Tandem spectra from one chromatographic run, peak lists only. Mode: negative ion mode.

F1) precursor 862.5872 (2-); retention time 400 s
m/z: 435.0214 302.2358 859.8133 367.0186 279.1075 202.6834
rel_int: 100 89 73 62 59 57

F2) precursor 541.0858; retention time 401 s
m/z: 497.0952 213.0146 217.1786 217.2032 216.0762 245.9909 301.0980 57.0107
rel_int: 100 81 23 15 9 9 8 7

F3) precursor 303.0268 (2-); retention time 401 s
m/z: 257.0217 282.9820 216.9879 262.9926 60.9886 79.9560 254.9845 152.2177 242.9855 110.8856 199.2004 251.5726
rel_int: 100 34 24 18 14 12 11 10 10 10 9 9

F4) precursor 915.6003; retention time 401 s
m/z: 692.1159 89.0769 124.1115 378.8434 125.8292 124.9640
rel_int: 100 86 85 80 77 75

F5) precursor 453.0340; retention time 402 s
m/z: 453.0349 213.0143 143.0104 246.1922 404.9174 84.9449
rel_int: 100 48 24 7 7 6

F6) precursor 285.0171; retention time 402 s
m/z: 257.0216 264.9905 216.9891 244.9831 257.0496
rel_int: 100 27 15 13 11

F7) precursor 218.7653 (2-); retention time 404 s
m/z: 198.9995 198.9818 170.9875 178.9920 190.9900 132.9903 171.6734 69.2059 70.6151 72.2425 125.3324 76.2716 60.6380 94.4110 85.8072 121.6402 56.8570 51.4731
rel_int: 100 99 83 69 33 32 27 27 27 26 26 25 25 25 25 24 24 21

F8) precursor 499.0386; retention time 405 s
m/z: 215.3245 453.0326 60.8644 302.2350 151.7452
rel_int: 100 84 27 17 12

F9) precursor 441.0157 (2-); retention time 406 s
m/z: 441.0165 302.2372 215.6921 96.9590 60.9894 96.3697 98.5696 63.9710 88.6291
rel_int: 100 12 12 11 9 6 5 5 5

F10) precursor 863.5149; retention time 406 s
m/z: 60.9875 213.0135 329.0340 331.1147 534.8104 231.9732 147.9313 200.1092
rel_int: 100 84 64 52 50 47 44 42

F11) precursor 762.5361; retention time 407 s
m/z: 762.5344 60.9849 60.9881 78.0185 62.9618 530.9781
rel_int: 100 22 16 11 11 11

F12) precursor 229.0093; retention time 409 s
m/z: 229.0094
rel_int: 100

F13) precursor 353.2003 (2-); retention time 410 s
m/z: 353.2007 96.9590 60.9903 216.9876 312.9927 257.8566 114.9155 78.9553
rel_int: 100 38 11 7 6 6 5 4

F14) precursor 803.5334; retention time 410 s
m/z: 60.9857 651.6322 655.9592 94.8697 200.1520
rel_int: 100 65 60 58 48

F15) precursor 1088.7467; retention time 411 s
m/z: 214.9690 197.1291 143.1184 155.0818 1088.7443 302.2308 256.2043 186.1231 133.0453 210.7581 106.9774 289.3351
rel_int: 100 49 37 32 25 20 19 16 14 13 13 12

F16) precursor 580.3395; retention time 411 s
m/z: 214.9706 214.9451 580.3365 60.9435 367.0356 220.1465 391.1721 346.1755
rel_int: 100 37 32 30 24 23 22 20

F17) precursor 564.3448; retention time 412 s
m/z: 564.3436 215.1258 60.9051 60.9082 411.3014 128.8790 81.0929
rel_int: 100 84 21 13 10 10 9

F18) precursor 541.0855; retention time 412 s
m/z: 497.0944 213.0143 215.1301 215.1040 60.9035 302.1920 257.0045 351.7195 180.9453
rel_int: 100 60 40 27 21 18 10 9 9

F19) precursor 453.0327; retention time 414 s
m/z: 453.0348 213.0142 143.0104 148.8838 432.9723
rel_int: 100 47 17 8 8

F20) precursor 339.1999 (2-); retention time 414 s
m/z: 339.1999 215.3648 183.0112 318.9812 290.9857 278.9882 298.9925 60.8604 350.6772 278.4977 141.0838 88.2558 60.0381
rel_int: 100 17 10 5 4 4 4 3 2 2 2 2 2

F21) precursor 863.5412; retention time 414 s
m/z: 213.0134 60.9858 306.2461 225.8863
rel_int: 100 57 35 29

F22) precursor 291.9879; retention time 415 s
m/z: 228.0251 291.9873 228.0509 60.9892
rel_int: 100 95 5 4

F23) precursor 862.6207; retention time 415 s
m/z: 302.2360 60.9880 74.0461 155.1412 66.0972
rel_int: 100 81 42 39 37

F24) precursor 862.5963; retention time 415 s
m/z: 213.0133 149.0714 640.5104 176.1721 298.0129
rel_int: 100 63 61 60 60

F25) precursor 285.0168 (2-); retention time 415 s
m/z: 257.0212 264.9869 217.4658 216.9895 244.9820 256.9922 60.6898 202.4689 251.3078 82.8537 52.2805 134.3829 51.6234 92.1108 88.6237 51.4562
rel_int: 100 36 26 18 18 13 9 9 8 7 7 7 7 7 7 6

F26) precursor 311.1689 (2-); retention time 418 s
m/z: 311.1687 183.0115 290.9842 215.7179 215.6922 184.0185 60.8172 302.1924 213.5425 183.4693 123.9308 50.1716
rel_int: 100 10 7 5 3 2 2 1 1 1 1 1

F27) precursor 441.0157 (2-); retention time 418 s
m/z: 441.0167 215.3387 96.9592 60.8660 56.5797 243.1190 96.4255 312.4948 110.3843 87.6166
rel_int: 100 32 11 8 5 5 5 5 5 5

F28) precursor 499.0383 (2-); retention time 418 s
m/z: 453.0299 217.1813 60.7067 149.1677 215.4064 129.9523 59.3008 158.1987 99.5977 146.6603 159.9063 114.4803 112.5415
rel_int: 100 52 19 18 17 16 16 16 16 15 15 15 15

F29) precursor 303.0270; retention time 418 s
m/z: 257.0220 282.9827 216.9898 217.1718 262.9944 254.9856 79.9567 299.8707 154.9929
rel_int: 100 44 38 32 24 23 13 12 12

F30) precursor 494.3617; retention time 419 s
m/z: 494.3561 96.9591 140.0109 78.9580 433.3087 97.8625 56.9377 75.8924
rel_int: 100 72 57 52 22 12 11 10

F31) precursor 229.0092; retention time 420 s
m/z: 229.0090
rel_int: 100

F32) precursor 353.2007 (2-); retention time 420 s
m/z: 353.2006 96.9589 216.6074 60.7378 332.9928 60.2297 166.0159 312.9903 59.3095 253.9985 112.5239 75.4423 57.6225 101.1740
rel_int: 100 39 18 9 6 5 5 5 5 5 5 4 4 4

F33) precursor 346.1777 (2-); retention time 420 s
m/z: 346.1775 216.6062 60.7363 302.1978 121.5471 315.2506 85.0032 56.9374 258.7309 160.2569 151.6635 60.4504
rel_int: 100 51 27 15 15 13 13 12 12 11 10 10

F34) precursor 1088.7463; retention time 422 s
m/z: 302.1906 197.1295 155.0814 143.1182 508.3578 256.2029 893.6141 186.1232 101.0715 157.1338 168.8333 185.1597 518.0911
rel_int: 100 84 71 64 53 50 48 46 39 37 36 35 35

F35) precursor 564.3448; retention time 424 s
m/z: 564.3456 215.1160 215.1427 60.9080 60.9048 299.0164 201.8253
rel_int: 100 59 27 19 17 13 10

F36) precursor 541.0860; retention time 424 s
m/z: 497.0950 213.0142 218.9729 148.1108 330.0871 195.0224 480.9699
rel_int: 100 68 19 8 7 7 7

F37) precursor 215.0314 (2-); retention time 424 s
m/z: 194.9872 166.9921 125.8723 218.9660 195.0065 157.8623 128.9946 122.8935 164.9950 186.8971 195.4252 116.9947 117.7545 60.6397 154.1338 72.0958 117.3465 200.5925
rel_int: 100 68 50 29 28 25 23 23 19 17 14 13 13 13 12 12 12 12

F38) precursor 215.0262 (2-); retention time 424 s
m/z: 194.9867 166.9916 125.8721 122.8931 186.8969 195.0057 60.9908 128.9947 96.2667 60.9879 153.1279 116.9942 68.0060 63.6022 176.9050 237.3065 77.3396 57.5863 83.1087 117.9435
rel_int: 100 60 54 43 37 34 29 23 20 19 18 18 17 17 16 16 15 15 15 15

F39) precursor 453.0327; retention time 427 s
m/z: 453.0329 213.0145 143.0105 60.9907 302.1837 60.9876 354.9253 301.8219 69.0886
rel_int: 100 52 20 9 8 8 7 7 7

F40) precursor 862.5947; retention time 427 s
m/z: 60.9865 750.8587 213.0146 253.2204 359.1274 434.0179 408.0139
rel_int: 100 50 49 45 40 39 37

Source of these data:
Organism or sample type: Mus musculus
MS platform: Thermo Q Exactive HF-X Orbitrap
Method: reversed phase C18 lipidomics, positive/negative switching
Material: liver
Genotype: wild type
Extract: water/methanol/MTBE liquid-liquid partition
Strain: C57BL/6J
Run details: chromatography: Reversed phase; Acquity BEH C18 (100 x 2.1mm, 1.7um)
Project: p53 K316P mutation results in increased liver triglyceride levels and increased rates of de novo lipogenesis.
Repository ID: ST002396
